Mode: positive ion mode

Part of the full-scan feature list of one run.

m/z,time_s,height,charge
582.554,948,5.7e1,-
637.599,948,2.8e1,-
505.221,948,2.5e1,-
532.437,948,2.4e1,-
1167.558,948,2.4e1,1
422.158,948,1.7e1,-
536.493,949,5.9e1,-
398.190,949,4.9e1,-
662.602,949,4.9e1,-
529.341,949,4.4e1,-
142.991,949,2.4e1,-
521.452,949,2.1e1,-
659.590,949,1.8e1,-
624.596,949,4.6e1,-
551.506,949,3.6e1,-
563.500,949,3.5e1,-
413.255,949,3.3e1,-
663.596,949,2.2e1,-
675.602,949,2.1e1,-
712.639,949,1.6e1,-
928.140,949,1.6e1,-
186.977,950,4.4e1,-
553.506,950,3.6e1,-
623.586,950,3.4e1,-
113.968,950,3.1e1,-
656.564,950,3.0e1,-
517.402,950,1.7e1,-
136.027,950,1.5e1,-
596.569,950,5.3e1,-
510.460,950,4.9e1,-
607.556,950,4.4e1,-
591.522,950,3.9e1,-
141.989,950,3.7e1,-
614.516,950,3.4e1,-
145.958,950,3.4e1,-
165.989,950,2.1e1,-
639.624,950,1.8e1,-
554.529,951,6.3e1,1
441.287,951,6.2e1,-
660.603,951,4.1e1,-
658.594,951,3.9e1,-
532.450,951,3.6e1,-
644.579,951,3.6e1,-
223.985,951,3.4e1,-
572.491,951,3.2e1,-
115.969,951,2.3e1,-
470.442,951,1.6e1,-
576.512,951,7.6e1,-
548.491,951,4.8e1,-
630.547,951,4.4e1,-
508.449,951,4.1e1,-
565.518,951,3.5e1,-
628.526,951,3.4e1,-
484.465,951,2.8e1,-
690.629,951,2.5e1,-
715.137,951,1.7e1,-
141.960,952,6.9e1,-
581.542,952,4.2e1,-
520.457,952,3.4e1,-
678.639,952,2.9e1,-
648.595,952,5.7e1,-
610.582,952,5.0e1,-
534.474,952,5.0e1,-
595.572,952,3.7e1,-
666.627,952,2.5e1,-
229.130,952,2.0e1,-
507.447,952,1.6e1,-
634.576,953,6.0e1,-
630.558,953,4.9e1,-
485.314,953,4.8e1,-
674.600,953,3.7e1,-
676.626,953,3.4e1,-
514.484,953,1.8e1,-
616.383,953,1.8e1,-
606.551,953,7.2e1,-
594.558,953,7.1e1,-
538.503,953,6.2e1,-
574.498,953,5.1e1,-
601.375,953,4.7e1,-
621.569,953,3.7e1,-
496.449,953,3.6e1,-
618.389,953,3.4e1,-
672.601,953,3.0e1,-
339.166,953,2.4e1,-
625.582,953,2.4e1,-
616.538,954,5.4e1,-
380.196,954,4.9e1,-
674.612,954,3.7e1,-
146.980,954,3.3e1,-
215.118,954,2.4e1,-
378.190,954,2.1e1,-
419.291,954,1.5e1,-
724.591,954,1.3e1,-
737.427,954,4.7e1,-
815.450,954,3.7e1,-
243.882,954,3.0e1,-
158.966,954,2.7e1,-
582.556,955,5.1e1,-
646.591,955,4.8e1,-
103.961,955,2.0e1,-
590.527,955,7.7e1,-
634.586,955,6.0e1,1
624.592,955,4.9e1,-
619.548,955,3.3e1,-
652.629,955,3.2e1,-
597.572,955,2.7e1,-
338.328,955,2.7e1,-
427.280,955,2.6e1,-
539.511,955,2.6e1,-
756.496,955,2.4e1,-
521.456,955,2.2e1,-
471.316,955,1.9e1,-
453.762,955,1.4e1,-
140.959,955,1.4e1,-
592.543,956,7.1e1,-
562.497,956,6.2e1,-
602.522,956,5.3e1,-
526.501,956,4.9e1,-
112.519,956,3.1e1,-
651.619,956,2.0e1,-
620.573,956,7.3e1,1
632.564,956,5.6e1,-
520.451,956,3.7e1,-
646.583,957,5.1e1,-
553.519,957,3.8e1,-
644.570,957,3.7e1,-
670.582,957,3.1e1,-
659.572,957,2.1e1,-
456.432,957,1.5e1,-
144.985,957,7.3e1,-
594.547,957,6.7e1,-
588.507,957,5.4e1,-
534.465,957,4.8e1,1
628.525,957,2.8e1,-
569.543,957,2.7e1,-
524.359,957,2.1e1,-
441.294,958,7.2e1,-
611.428,958,3.7e1,-
579.530,958,3.7e1,-
589.523,958,2.5e1,-
284.898,958,1.7e1,-
658.588,958,2.8e1,-
661.610,958,2.6e1,-
611.582,958,2.5e1,-
528.514,958,2.2e1,-
715.143,958,1.9e1,-
618.554,959,6.1e1,-
510.467,959,4.8e1,1
616.367,959,4.2e1,-
623.590,959,3.1e1,-
647.593,959,3.0e1,-
690.631,959,3.0e1,-
603.530,959,2.6e1,-
442.285,959,2.1e1,-
638.602,959,4.0e1,-
642.566,959,3.2e1,-
563.492,959,2.6e1,-
583.573,959,2.5e1,-
181.121,959,2.1e1,-
480.422,959,1.9e1,-
633.369,960,6.1e1,-
182.970,960,6.1e1,-
615.356,960,4.1e1,-
512.496,960,3.5e1,-
482.441,960,2.7e1,-
484.446,960,2.5e1,-
381.229,960,2.4e1,-
532.436,960,2.3e1,-
548.483,960,5.5e1,-
397.274,960,5.2e1,-
228.189,960,3.9e1,-
676.619,960,3.7e1,-
525.487,960,2.5e1,-
102.134,960,2.0e1,-
250.174,961,6.1e1,-
498.474,961,3.0e1,-
158.963,961,2.8e1,-
494.445,961,2.7e1,-
558.469,961,2.7e1,-
631.556,961,2.3e1,-
715.153,961,2.2e1,-
182.193,961,1.9e1,-
579.244,961,1.8e1,-
389.251,961,7.1e1,-
582.551,961,6.5e1,-
658.577,961,2.9e1,-
542.524,961,2.9e1,-
350.257,961,2.7e1,-
561.478,961,1.7e1,-
594.554,962,6.8e1,-
536.490,962,4.9e1,-
593.547,962,4.1e1,-
294.280,962,3.6e1,-
674.598,962,3.2e1,-
537.485,962,3.0e1,-
184.983,962,6.8e1,-
901.475,962,4.1e1,-
478.409,962,1.5e1,-
660.587,963,4.2e1,-
638.620,963,3.9e1,-
